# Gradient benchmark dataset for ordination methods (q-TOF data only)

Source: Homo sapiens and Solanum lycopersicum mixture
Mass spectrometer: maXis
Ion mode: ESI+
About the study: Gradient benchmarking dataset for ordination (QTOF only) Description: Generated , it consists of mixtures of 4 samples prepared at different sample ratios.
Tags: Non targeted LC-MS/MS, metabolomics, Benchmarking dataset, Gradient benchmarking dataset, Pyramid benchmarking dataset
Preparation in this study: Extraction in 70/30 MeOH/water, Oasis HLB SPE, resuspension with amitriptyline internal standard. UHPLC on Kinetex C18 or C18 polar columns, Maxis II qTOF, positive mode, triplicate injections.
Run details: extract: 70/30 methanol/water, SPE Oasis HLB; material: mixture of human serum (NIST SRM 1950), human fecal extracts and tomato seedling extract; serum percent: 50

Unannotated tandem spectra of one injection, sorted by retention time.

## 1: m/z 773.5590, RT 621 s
MINOR: 402.271 395.266
MODERATE: 401.267 394.265 404.284
MAJOR: 393.261 403.281

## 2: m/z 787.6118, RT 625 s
MINOR: 401.267 402.266 404.283 433.289
MODERATE: 406.301 403.282
MAJOR: 405.297 184.074

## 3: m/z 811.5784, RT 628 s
MINOR: 402.268 435.297
MODERATE: 434.296 401.265
MAJOR: 433.292

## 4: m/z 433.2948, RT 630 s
MINOR: 374.238 152.080 357.216 373.174 95.084 135.082 124.085 190.980 205.119 98.974 164.985
MODERATE: 373.233
MAJOR: 433.293 151.076

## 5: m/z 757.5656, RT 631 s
MINOR: 380.285
MODERATE: 402.269 379.281
MAJOR: 401.266

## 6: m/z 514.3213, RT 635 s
MODERATE: 242.126 373.251 454.293 202.049 394.277 413.294 256.263 191.108 109.101 220.060
MAJOR: 178.050 412.284 372.250 160.039 134.058 238.071 354.245 196.060

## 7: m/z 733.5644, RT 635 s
MINOR: 375.307 381.182 357.147 353.146 110.106 183.108 352.196 331.217
MODERATE: 401.268 374.298 380.286 375.250 355.172 378.274 402.268
MAJOR: 379.283 377.265 184.072

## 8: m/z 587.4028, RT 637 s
MINOR: 210.122 188.114 98.976 558.014 230.134
MODERATE: 357.210 398.256 113.060 399.219 417.233 376.224 398.757 219.018 333.209 361.205
MAJOR: 209.120 375.221 218.125

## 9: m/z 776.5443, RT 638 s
MINOR: 398.759 209.120 218.125
MODERATE: 398.258 402.269
MAJOR: 401.266

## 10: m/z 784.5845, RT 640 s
MINOR: 406.301
MODERATE: 403.272 405.297
MAJOR: 401.266 402.269

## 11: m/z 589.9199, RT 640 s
MINOR: 398.763 418.230 135.117 358.217 98.975 301.250
MODERATE: 357.207 417.233 399.224 113.058 333.208 398.256 376.218 219.016 188.114
MAJOR: 209.121 375.221 218.125

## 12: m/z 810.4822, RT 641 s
MODERATE: 331.170 433.202 606.412 390.185 362.154 315.103 332.178 492.214 415.194 333.169 431.206
MAJOR: 373.181 184.074 349.182 372.177 374.184 330.163 301.254

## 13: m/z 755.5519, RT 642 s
MINOR: 378.270
MODERATE: 377.266 402.269
MAJOR: 401.266

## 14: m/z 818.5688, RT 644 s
MINOR: 402.263 405.302 437.193 277.209 439.272 399.221 438.260 375.217
MODERATE: 401.267 441.293
MAJOR: 440.289

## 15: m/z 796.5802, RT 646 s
MINOR: 377.272 417.218 191.182 261.261 438.207
MODERATE: 438.258 437.191 439.246 184.072 380.288 416.275 441.250 343.194 277.216 442.294
MAJOR: 440.287 379.282 441.291

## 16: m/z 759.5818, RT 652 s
MODERATE: 406.301 378.269 379.279
MAJOR: 405.297 377.266

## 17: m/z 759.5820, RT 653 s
MODERATE: 406.301 379.281 378.270
MAJOR: 405.297 377.266

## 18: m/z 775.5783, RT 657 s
MINOR: 416.314 380.285 401.265
MODERATE: 379.281 420.279
MAJOR: 419.277

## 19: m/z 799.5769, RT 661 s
MINOR: 421.283
MODERATE: 420.281 404.285
MAJOR: 419.276 403.282

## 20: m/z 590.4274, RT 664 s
MINOR: 123.043 370.763 95.086
MODERATE: 419.244 189.124 400.268 360.226 402.244 198.127 135.119 378.241 219.021 400.779 303.267
MAJOR: 359.225 377.236 401.237 210.129

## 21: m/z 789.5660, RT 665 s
MINOR: 374.202 349.201
MODERATE: 395.211 410.295 439.212 438.225 321.277 285.259 304.272 378.202
MAJOR: 404.285 403.281 405.289 409.288 437.219 303.267 184.074 406.291

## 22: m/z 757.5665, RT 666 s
MINOR: 378.268
MODERATE: 404.286
MAJOR: 403.281 377.265

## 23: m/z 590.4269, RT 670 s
MINOR: 335.227 219.019 98.976 189.123 363.219 322.283 180.115
MODERATE: 400.272 219.134 360.229 419.247 400.775 378.242
MAJOR: 210.128 359.224 377.236 321.279 401.236

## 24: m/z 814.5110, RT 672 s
MINOR: 303.268 434.211 494.233 418.211 610.436 278.095 365.175
MODERATE: 435.218 376.199 364.170 333.185 436.220 351.196 184.074
MAJOR: 375.197 374.190 332.181 417.208

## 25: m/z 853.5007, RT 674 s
MINOR: 375.202 325.092 404.285 416.210 499.341 285.040 347.185 303.271
MODERATE: 403.281 438.220 374.199 349.204 339.109 335.185 283.050 377.202
MAJOR: 437.218 439.215

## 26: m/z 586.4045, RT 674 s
MODERATE: 187.026 278.258 197.047 183.032 321.277 209.083 437.218 167.037 558.019 173.010 95.086 195.069 296.266 185.026 201.041
MAJOR: 277.251 295.262 113.061

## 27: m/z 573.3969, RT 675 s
MINOR: 211.063 199.040 185.026 411.201 201.042 413.201 181.053
MODERATE: 295.263 113.061 278.255 197.047 95.051 187.029 183.033 173.009 309.173 209.084
MAJOR: 277.252

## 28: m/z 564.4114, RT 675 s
MODERATE: 199.043 206.122 185.028 210.127 219.019 201.011 173.013 257.140 175.006 369.228 377.238 203.037 401.234
MAJOR: 277.252 295.262 278.254 113.060 351.220

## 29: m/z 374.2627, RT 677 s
MODERATE: 177.006 125.022 277.250 201.008 352.220 98.975 153.002 281.141 98.959 191.027 206.114 187.028
MAJOR: 351.222 113.061 369.234 333.211 95.049 295.263

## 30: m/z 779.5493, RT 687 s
MODERATE: 404.283 401.262
MAJOR: 399.250 184.073 403.283 400.254
